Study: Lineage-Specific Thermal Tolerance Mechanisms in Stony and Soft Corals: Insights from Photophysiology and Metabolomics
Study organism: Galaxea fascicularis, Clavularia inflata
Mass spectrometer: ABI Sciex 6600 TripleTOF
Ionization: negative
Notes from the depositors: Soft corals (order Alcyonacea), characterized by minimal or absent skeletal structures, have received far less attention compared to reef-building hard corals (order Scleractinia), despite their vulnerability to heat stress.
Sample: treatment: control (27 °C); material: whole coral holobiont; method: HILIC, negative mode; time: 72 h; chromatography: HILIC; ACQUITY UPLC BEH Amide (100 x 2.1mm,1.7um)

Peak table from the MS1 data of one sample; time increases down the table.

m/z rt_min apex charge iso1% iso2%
745.173 5.53 7.3e3 1 26 -
723.109 5.53 3.2e3 1 26 33
237.060 5.53 3.2e3 - - -
843.148 5.53 2.7e3 - - -
254.865 5.53 2.5e3 - - -
585.310 5.53 1.7e3 - - -
763.257 5.54 4.9e3 1 32 -
786.271 5.54 1.6e3 - - -
650.173 5.55 2.2e4 1 24 -
661.177 5.55 5.0e3 1 22 -
723.213 5.55 4.9e3 1 26 -
748.243 5.55 2.6e3 - - -
326.976 5.55 1.9e3 - - -
265.055 5.56 1.6e3 - - -
340.014 5.58 2.3e3 - - -
367.206 5.58 1.7e3 - - -
209.032 5.59 3.8e3 - - -
251.042 5.59 3.4e3 - - -
211.028 5.59 2.5e3 - - -
374.099 5.59 2.4e3 1 15 -
232.039 5.59 2.4e3 - - -
253.021 5.59 1.6e3 - - -
718.246 5.60 1.5e4 1 27 8
135.029 5.60 1.1e4 1 5 -
153.066 5.60 9.6e3 - - -
179.055 5.60 3.3e3 - - -
500.207 5.60 3.0e3 - - -
396.123 5.60 2.5e3 - - -
415.117 5.60 2.3e3 1 17 -
949.441 5.60 2.2e3 1 34 -
201.086 5.60 2.0e3 - - -
154.063 5.60 2.0e3 - - -
515.315 5.61 1.2e4 1 22 -
483.189 5.61 8.4e3 1 18 -
322.090 5.61 6.0e3 1 33 -
239.075 5.61 3.7e3 - - -
216.097 5.61 2.3e3 - - -
295.077 5.61 2.1e3 1 21 -
168.017 5.62 1.0e4 - - -
257.066 5.62 3.2e3 - - -
